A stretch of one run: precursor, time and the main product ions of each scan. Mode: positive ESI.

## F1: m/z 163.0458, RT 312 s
76.928 = 3%
80.946 = 7%
84.960 = 6%
105.034 = 6%
116.966 = 9%
122.019 = 9%
138.034 = 7%
139.982 = 23%
140.030 = 100%
163.046 = 55%

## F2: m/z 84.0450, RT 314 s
56.050 = 20%
58.914 = 1%
67.030 = 1%
84.045 = 100%

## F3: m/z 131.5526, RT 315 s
60.987 = 2%
69.071 = 3%
78.998 = 5%
80.993 = 4%
86.097 = 57%
97.008 = 12%
99.004 = 54%
104.009 = 4%
120.024 = 2%
122.019 = 100%

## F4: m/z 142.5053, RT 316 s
56.943 = 7%
60.958 = 38%
60.987 = 5%
70.066 = 5%
72.938 = 8%
78.998 = 10%
97.008 = 34%
97.028 = 5%
102.013 = 8%
113.964 = 5%
115.040 = 5%
120.024 = 100%
131.973 = 5%
138.033 = 4%

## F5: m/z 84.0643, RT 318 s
56.050 = 100%
67.953 = 3%

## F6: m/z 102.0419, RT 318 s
56.965 = 100%
70.013 = 12%
79.018 = 50%
88.024 = 25%

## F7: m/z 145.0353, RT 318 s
60.987 = 5%
62.930 = 3%
78.997 = 6%
84.960 = 2%
97.008 = 10%
104.009 = 4%
121.966 = 7%
122.019 = 100%
145.035 = 15%

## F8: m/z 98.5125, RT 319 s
56.965 = 100%
70.066 = 3%

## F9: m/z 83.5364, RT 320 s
55.055 = 19%
56.050 = 100%
70.883 = 80%

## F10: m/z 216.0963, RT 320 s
52.927 = 3%
56.965 = 18%
57.071 = 100%
73.041 = 3%
76.106 = 2%
84.960 = 2%
90.955 = 2%
92.950 = 4%
157.026 = 5%
165.049 = 12%
175.086 = 3%
193.016 = 13%
211.242 = 3%

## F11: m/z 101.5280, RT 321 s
56.965 = 100%
59.061 = 3%
70.013 = 17%
79.018 = 52%
88.024 = 16%

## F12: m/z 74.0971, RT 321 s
56.050 = 24%
57.034 = 11%
57.071 = 1%
74.097 = 100%

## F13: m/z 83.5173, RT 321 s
56.050 = 100%
62.924 = 40%
63.088 = 39%

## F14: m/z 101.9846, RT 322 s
56.965 = 100%
70.013 = 14%
79.018 = 43%
88.024 = 22%

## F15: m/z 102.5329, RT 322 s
56.965 = 100%
70.013 = 8%
79.018 = 36%
88.024 = 20%

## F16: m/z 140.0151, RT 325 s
56.965 = 60%
57.936 = 5%
59.006 = 3%
74.097 = 100%
114.089 = 6%
116.965 = 4%
116.972 = 20%
130.164 = 3%

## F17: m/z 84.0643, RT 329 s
56.050 = 100%

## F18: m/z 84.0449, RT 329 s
56.050 = 20%
62.921 = 1%
69.058 = 1%
84.045 = 100%

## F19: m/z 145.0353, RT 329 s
60.987 = 5%
62.930 = 3%
78.998 = 6%
97.008 = 11%
104.009 = 4%
121.966 = 7%
122.019 = 100%
140.029 = 2%
145.035 = 14%

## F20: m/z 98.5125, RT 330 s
56.965 = 100%
70.066 = 3%

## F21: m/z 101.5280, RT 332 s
56.965 = 100%
59.061 = 3%
70.013 = 17%
79.018 = 49%
88.024 = 15%

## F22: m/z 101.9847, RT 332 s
56.966 = 100%
70.013 = 13%
79.018 = 54%
88.024 = 25%

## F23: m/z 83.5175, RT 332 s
56.050 = 91%
62.258 = 66%
67.653 = 65%
71.791 = 100%
72.646 = 83%

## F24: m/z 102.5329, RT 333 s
56.966 = 100%
70.013 = 12%
79.018 = 36%
88.024 = 27%

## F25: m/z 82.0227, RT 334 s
56.966 = 100%
67.511 = 12%
72.070 = 5%
76.516 = 15%
78.336 = 3%
79.018 = 4%

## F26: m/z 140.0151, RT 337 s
56.965 = 41%
57.936 = 3%
73.041 = 3%
74.097 = 100%
88.984 = 3%
114.089 = 6%
116.972 = 23%
122.060 = 3%

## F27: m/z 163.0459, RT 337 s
80.946 = 6%
84.960 = 5%
105.034 = 6%
116.967 = 8%
122.019 = 7%
138.034 = 7%
139.982 = 15%
140.030 = 100%
163.046 = 60%

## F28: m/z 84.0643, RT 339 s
56.050 = 100%
56.955 = 3%
73.093 = 3%

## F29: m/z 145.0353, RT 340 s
60.987 = 3%
62.930 = 4%
78.998 = 7%
84.960 = 3%
97.008 = 11%
104.009 = 4%
121.966 = 10%
122.019 = 100%
145.035 = 18%

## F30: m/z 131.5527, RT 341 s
60.987 = 3%
69.070 = 3%
78.997 = 4%
80.993 = 4%
86.097 = 68%
97.008 = 13%
99.004 = 54%
104.009 = 4%
120.024 = 2%
122.019 = 100%

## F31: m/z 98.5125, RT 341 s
56.965 = 100%
70.066 = 3%

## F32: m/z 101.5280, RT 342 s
56.965 = 100%
59.061 = 3%
70.013 = 16%
79.018 = 49%
88.024 = 16%

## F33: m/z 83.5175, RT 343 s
52.848 = 28%
56.050 = 100%
56.484 = 26%
62.666 = 33%

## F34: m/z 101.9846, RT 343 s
56.965 = 100%
70.013 = 14%
79.018 = 50%
88.024 = 24%

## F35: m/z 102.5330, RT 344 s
56.966 = 100%
70.013 = 11%
79.018 = 31%
88.024 = 20%

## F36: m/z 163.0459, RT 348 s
80.946 = 5%
84.960 = 7%
105.034 = 8%
116.966 = 8%
122.019 = 8%
138.034 = 9%
139.982 = 15%
140.030 = 100%
163.046 = 59%

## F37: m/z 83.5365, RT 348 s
56.050 = 100%
68.974 = 23%

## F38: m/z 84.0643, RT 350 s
56.050 = 100%

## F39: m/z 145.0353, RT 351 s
60.987 = 3%
62.930 = 4%
78.998 = 6%
84.960 = 2%
97.008 = 12%
104.009 = 4%
120.023 = 2%
121.966 = 12%
122.019 = 100%
140.030 = 2%
145.035 = 20%

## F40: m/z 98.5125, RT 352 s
56.965 = 100%
70.066 = 3%

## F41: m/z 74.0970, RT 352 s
56.050 = 22%
57.034 = 9%
57.071 = 2%
61.990 = 1%
70.442 = 5%
74.097 = 100%

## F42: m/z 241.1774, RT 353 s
55.055 = 1%
56.965 = 2%
57.071 = 1%
67.055 = 1%
70.876 = 1%
70.880 = 3%
81.070 = 1%
84.960 = 8%
102.971 = 2%
109.101 = 1%
176.980 = 3%
194.943 = 2%
199.996 = 33%
218.007 = 19%
223.012 = 5%
241.177 = 100%

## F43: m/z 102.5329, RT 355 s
56.965 = 100%
70.013 = 14%
79.018 = 40%
88.023 = 17%

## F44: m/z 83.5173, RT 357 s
54.743 = 29%
56.050 = 40%
69.222 = 28%
69.492 = 24%
71.069 = 100%

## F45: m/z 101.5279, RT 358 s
56.965 = 100%
59.061 = 4%
70.013 = 17%
79.018 = 51%
88.023 = 17%

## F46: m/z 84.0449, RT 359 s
51.955 = 1%
56.050 = 26%
84.045 = 100%

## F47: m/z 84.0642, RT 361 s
56.050 = 100%

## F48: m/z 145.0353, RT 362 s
60.987 = 4%
62.930 = 6%
78.998 = 6%
84.960 = 2%
97.008 = 12%
103.956 = 2%
104.009 = 3%
120.024 = 2%
121.966 = 14%
122.019 = 100%
140.030 = 2%
145.035 = 22%

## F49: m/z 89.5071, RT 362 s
61.029 = 34%
72.045 = 10%
72.081 = 100%

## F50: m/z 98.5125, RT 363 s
56.965 = 100%
70.066 = 4%

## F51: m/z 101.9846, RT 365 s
56.965 = 100%
70.013 = 14%
79.018 = 54%
88.024 = 25%

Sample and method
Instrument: Q Exactive Plus
Study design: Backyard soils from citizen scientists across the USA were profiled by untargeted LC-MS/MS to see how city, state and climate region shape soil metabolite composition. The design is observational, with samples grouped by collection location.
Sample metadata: method: C18 reverse phase, positive mode, Q Exactive Plus; extract: methanol/dichloromethane/ethyl acetate/acetonitrile 1:1:1:1; state: OH; setting: city: Pataskala; material: backyard soil
Study: Universtiy of Oklahoma USA soils 2019
